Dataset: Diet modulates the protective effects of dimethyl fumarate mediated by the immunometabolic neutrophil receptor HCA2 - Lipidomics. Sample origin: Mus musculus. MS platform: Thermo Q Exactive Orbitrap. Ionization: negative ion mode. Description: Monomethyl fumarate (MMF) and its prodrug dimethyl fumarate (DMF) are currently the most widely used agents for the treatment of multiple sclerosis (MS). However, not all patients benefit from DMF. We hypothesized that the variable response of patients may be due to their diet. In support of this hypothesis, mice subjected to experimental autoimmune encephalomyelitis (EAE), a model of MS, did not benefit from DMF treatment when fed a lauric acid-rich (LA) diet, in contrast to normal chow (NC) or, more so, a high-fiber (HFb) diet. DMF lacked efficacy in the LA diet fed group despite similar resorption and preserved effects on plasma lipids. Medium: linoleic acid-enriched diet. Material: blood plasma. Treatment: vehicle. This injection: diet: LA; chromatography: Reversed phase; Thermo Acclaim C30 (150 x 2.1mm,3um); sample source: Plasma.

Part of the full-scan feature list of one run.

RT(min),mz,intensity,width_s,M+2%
5.77,300.005,1.9e5,18,-
5.77,475.377,1.8e5,16,-
5.83,361.163,2.5e5,19,-
5.83,315.042,2.1e5,19,-
5.83,479.411,1.5e5,19,-
5.83,441.088,1.5e5,16,-
5.83,477.395,1.3e5,19,-
5.88,657.499,9.8e5,11,-
5.88,650.441,5.3e5,19,-
5.88,785.507,2.5e5,11,-
5.92,344.998,7.1e4,38,-
5.97,624.426,6.5e5,15,-
5.97,720.484,5.4e5,14,-
5.97,564.404,5.4e5,15,-
5.97,660.463,1.8e5,14,-
5.97,619.423,1.2e5,10,-
5.97,593.407,9.7e4,10,-
5.97,971.627,7.4e4,8,-
5.97,788.471,5.2e4,10,-
5.97,924.446,4.6e4,10,-
5.97,663.449,4.3e4,10,-
5.97,964.364,4.3e4,11,-
5.97,339.327,4.3e4,10,-
5.97,896.376,3.9e4,10,-
6.01,1053.672,5.6e4,9,-
6.01,1099.677,4.7e4,11,-
6.01,804.542,4.3e4,11,-
6.05,770.500,4.2e5,14,12
6.05,1368.766,2.9e5,12,25
6.05,642.497,1.7e5,11,-
6.05,688.504,1.5e5,11,-
6.05,1259.714,1.4e5,11,30
6.05,665.441,6.0e4,14,-
6.05,838.487,4.6e4,11,-
6.09,536.389,6.2e5,14,5
6.09,602.447,6.1e5,12,-
6.09,490.358,1.5e5,10,-
6.09,594.394,6.2e4,16,-
6.09,1436.757,4.5e4,14,-
6.09,678.473,3.9e4,8,-
6.11,604.377,1.4e5,12,19
6.11,778.532,1.1e5,9,-
6.11,806.562,1.0e5,12,-
6.11,672.365,4.7e4,12,-
6.15,590.447,6.2e5,9,7
6.15,751.541,7.7e4,11,-
6.15,805.548,5.5e4,18,-
6.15,628.424,5.5e4,9,-
6.15,867.560,4.7e4,21,-
6.15,1472.814,4.1e4,14,-
6.18,842.557,2.6e5,13,-
6.18,633.499,2.5e5,11,10
6.18,691.459,1.8e5,12,11
6.18,848.535,1.6e5,11,17
6.18,761.509,7.2e4,9,-
6.18,829.494,4.0e4,11,-
6.21,686.478,4.1e5,13,9
6.21,693.521,3.4e5,11,9
6.21,814.488,1.6e5,13,-
6.21,882.475,1.4e5,13,-
6.21,950.463,1.2e5,11,-
6.21,916.523,7.1e4,9,-
6.21,984.509,6.0e4,9,-
6.21,660.507,4.5e4,9,-
6.24,841.501,1.2e5,16,12
6.24,1550.845,8.8e4,9,40
6.24,1018.449,8.3e4,13,-
6.24,853.490,7.0e4,11,-
6.24,1086.437,6.3e4,13,-
6.24,682.447,6.2e4,7,-
6.24,820.572,5.4e4,18,-
6.24,1154.423,4.6e4,11,-
6.26,705.520,7.4e5,9,10
6.26,753.457,6.1e5,11,12
6.26,737.549,1.3e5,11,-
6.26,773.508,1.1e5,13,-
6.26,821.445,7.7e4,11,-
6.26,889.434,4.5e4,9,-
6.26,957.422,3.9e4,11,-
6.30,645.499,4.2e5,11,10
6.30,1339.707,1.4e5,11,38
6.30,1243.718,1.0e5,11,-
6.30,818.558,9.4e4,24,-
6.30,899.507,7.6e4,14,-
6.30,909.485,7.1e4,13,-
6.30,850.592,6.3e4,9,-
6.30,977.472,6.1e4,13,-
6.30,1004.190,6.1e4,9,-
6.30,868.463,5.4e4,8,-
6.30,677.525,5.3e4,12,-
6.30,1311.707,5.1e4,8,-
6.30,740.439,4.6e4,12,-
6.33,586.452,2.7e5,18,-
6.33,672.451,9.4e4,11,-
6.33,501.394,7.0e4,48,-
6.33,896.598,6.1e4,11,-
6.33,901.547,5.0e4,26,-
6.33,808.426,4.9e4,12,-
6.33,1045.459,4.5e4,16,-
6.35,949.523,6.1e4,18,-
6.35,954.498,5.1e4,7,-
6.35,648.489,4.8e4,11,-
6.39,779.473,5.4e5,15,12
6.39,740.510,3.5e5,10,33
6.39,818.525,2.9e5,11,12
6.39,886.513,1.1e5,11,-
6.39,607.423,5.9e4,11,-
6.39,764.553,5.4e4,13,-
6.39,632.925,4.9e4,57,-
6.39,480.414,4.1e4,35,-
6.39,915.449,4.0e4,11,-
6.42,1534.850,4.4e5,10,43
6.42,794.565,1.5e5,11,-
6.42,767.528,1.3e5,13,-
6.42,817.504,1.2e5,17,-
6.42,588.899,1.2e5,60,-
6.42,1602.838,1.1e5,10,-
6.42,658.447,7.7e4,10,-
6.42,847.461,7.3e4,13,-
6.42,717.473,6.5e4,15,-
6.42,708.484,5.5e4,13,-
6.42,1670.824,5.4e4,8,-
6.42,1022.488,5.1e4,9,-
6.42,919.461,5.1e4,17,-
6.42,496.949,4.3e4,55,-
6.42,568.363,4.2e4,52,-
6.44,1356.765,5.8e5,9,34
6.44,1119.716,3.5e5,11,28
6.44,782.500,1.3e5,12,-
6.44,619.422,1.1e5,11,-
6.44,903.465,1.0e5,14,-
6.44,911.462,1.0e5,11,-
6.44,1424.753,9.9e4,12,-
6.44,637.433,9.4e4,9,-
6.44,1492.741,7.2e4,8,-
6.44,753.537,6.9e4,15,-
6.44,463.416,6.1e4,26,-
6.48,555.464,9.8e5,19,8
6.48,616.462,6.1e5,15,-
6.48,735.531,5.2e5,12,-
6.48,925.522,2.3e5,15,-
6.48,675.509,2.1e5,12,-
6.48,623.452,1.9e5,21,7
6.48,846.589,1.1e5,12,-
6.48,1033.452,1.0e5,8,-
6.48,803.518,8.0e4,12,-
6.48,691.438,7.1e4,14,-
6.48,1470.809,7.1e4,12,-
6.48,871.507,6.1e4,14,-
6.48,759.426,5.3e4,20,-
6.48,827.415,4.6e4,21,-
6.48,939.494,4.5e4,9,-
6.48,835.559,4.5e4,14,-
6.48,667.478,4.3e4,14,-
6.48,895.402,3.9e4,19,-
6.52,854.499,6.0e5,10,-
6.52,1388.790,2.6e5,8,35
6.52,796.515,1.7e5,15,-
6.52,897.476,1.3e5,10,-
6.52,1323.710,1.2e5,8,33
6.52,876.481,1.1e5,12,-
6.52,965.464,9.7e4,8,-
6.52,944.470,8.4e4,10,-
6.52,731.536,6.9e4,15,-
6.52,1269.735,6.0e4,10,-
6.52,1118.351,5.3e4,9,-
6.52,738.509,5.0e4,12,-
6.52,1080.444,4.9e4,9,-
6.52,1013.461,4.8e4,8,-
6.54,642.440,4.7e5,9,7
6.54,778.415,1.9e5,9,-
6.54,577.452,1.9e5,9,-
6.54,710.427,1.9e5,9,-
6.54,846.402,1.6e5,9,-
6.54,659.429,1.6e5,9,-
6.54,914.390,1.2e5,9,-
6.54,982.379,1.1e5,9,-
6.54,766.525,1.1e5,26,-
6.54,567.336,1.0e5,8,-
6.54,1035.659,8.2e4,9,-
6.54,1050.366,7.5e4,9,-
6.54,1081.666,7.5e4,9,-
6.54,632.411,6.3e4,9,-
6.54,947.504,5.4e4,17,-
6.54,907.536,4.1e4,20,-
6.54,615.946,4.0e4,55,-
6.58,630.478,7.4e4,15,-
6.58,636.462,6.5e4,14,-
6.61,857.518,1.4e5,17,-
6.61,665.441,9.9e4,12,-
6.61,656.886,7.2e4,55,-
6.61,724.874,4.9e4,53,-
6.61,534.927,4.5e4,55,-
6.64,688.538,5.5e5,10,10
6.64,805.489,5.3e5,13,11
6.64,734.544,4.2e5,10,-
6.64,724.515,1.4e5,10,32
6.64,479.411,1.4e5,43,-
6.64,867.520,1.3e5,15,22
6.64,872.547,1.0e5,15,-
